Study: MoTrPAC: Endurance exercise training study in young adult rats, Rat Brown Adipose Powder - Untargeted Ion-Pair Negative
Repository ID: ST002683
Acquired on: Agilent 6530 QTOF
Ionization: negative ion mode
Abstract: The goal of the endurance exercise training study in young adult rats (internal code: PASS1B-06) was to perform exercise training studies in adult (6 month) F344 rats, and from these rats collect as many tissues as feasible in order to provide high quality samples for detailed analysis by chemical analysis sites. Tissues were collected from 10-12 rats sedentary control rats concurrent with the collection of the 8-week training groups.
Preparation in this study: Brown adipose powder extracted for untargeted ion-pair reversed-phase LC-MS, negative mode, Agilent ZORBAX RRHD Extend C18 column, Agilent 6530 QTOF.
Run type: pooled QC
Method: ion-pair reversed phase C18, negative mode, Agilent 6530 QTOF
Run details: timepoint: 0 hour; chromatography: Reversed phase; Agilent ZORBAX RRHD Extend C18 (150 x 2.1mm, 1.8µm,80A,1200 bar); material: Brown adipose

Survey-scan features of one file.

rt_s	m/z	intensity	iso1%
427	219.978	2.9e3	-
427	434.950	2.9e3	-
427	318.975	2.8e3	-
427	218.006	2.7e3	-
427	587.003	2.5e3	-
427	131.945	2.4e3	-
427	1037.932	2.3e3	-
427	518.951	2.2e3	-
427	223.020	2.1e3	-
428	340.996	8.2e3	-
428	316.979	6.1e3	-
428	440.964	3.6e3	-
428	143.992	3.6e3	-
428	282.958	3.6e3	-
428	416.982	3.4e3	-
428	243.027	3.3e3	-
428	714.165	3.2e3	-
428	580.988	3.2e3	-
428	347.013	3.1e3	-
428	334.976	2.6e3	-
428	237.951	2.1e3	-
429	347.103	2.3e3	-
429	176.989	2.2e3	-
430	969.185	5.7e3	42
430	856.096	4.2e3	-
430	178.018	3.6e3	-
430	1086.136	3.3e3	-
430	783.063	3.2e3	-
430	328.938	2.4e3	-
431	892.119	7.6e3	32
431	922.131	7.1e3	38
431	774.097	6.6e3	-
431	1006.150	4.6e3	-
431	746.109	4.3e3	-
431	1065.125	3.5e3	-
431	578.026	3.5e3	-
431	906.135	3.2e3	-
431	718.021	2.6e3	-
431	963.154	2.4e3	-
431	673.595	2.4e3	-
431	864.123	2.2e3	-
431	657.992	2.1e3	-
432	1013.133	6.5e3	23
432	408.013	3.7e3	-
433	612.571	7.5e3	17
433	356.060	7.3e3	17
433	613.072	2.4e3	53
433	960.591	2.3e3	76
434	982.151	8.2e3	30
434	559.028	3.5e3	-
435	1012.630	9.3e3	43
435	576.031	7.7e3	28
435	673.094	4.6e3	38
435	681.075	2.8e3	-
435	952.109	2.6e3	-
436	782.060	1.0e4	-
436	720.053	1.0e4	-
436	698.078	9.0e3	27
436	319.044	8.4e3	15
436	1015.638	8.1e3	85
436	638.024	7.0e3	27
436	1064.628	4.7e3	65
436	954.613	4.5e3	86
436	1023.621	4.3e3	64
436	820.090	3.5e3	30
436	722.059	3.2e3	-
436	655.995	3.0e3	-
436	793.171	2.9e3	-
436	804.044	2.7e3	-
436	196.029	2.5e3	-
436	826.108	2.2e3	-
437	726.041	5.3e3	-
437	802.026	4.4e3	-
437	603.048	4.3e3	25
437	962.596	2.7e3	-
437	857.098	2.1e3	-
437	778.042	2.1e3	61
438	423.026	3.3e3	-
438	829.083	2.1e3	-
440	498.988	3.2e3	-
441	1007.135	9.1e3	44
441	344.025	3.5e3	-
441	319.954	2.3e3	-
441	222.953	2.1e3	-
442	407.022	7.2e3	23
442	645.098	3.8e3	-
442	401.959	2.1e3	-
443	421.971	4.0e3	-
443	440.965	3.8e3	-
443	429.008	3.1e3	-
443	502.016	2.8e3	-
443	508.031	2.5e3	-
443	420.019	2.3e3	-
444	404.048	8.0e3	16
444	143.992	7.1e3	-
444	426.030	3.9e3	-
444	328.059	3.6e3	-
444	465.986	2.3e3	-
445	358.947	3.9e3	-
445	538.999	3.2e3	-
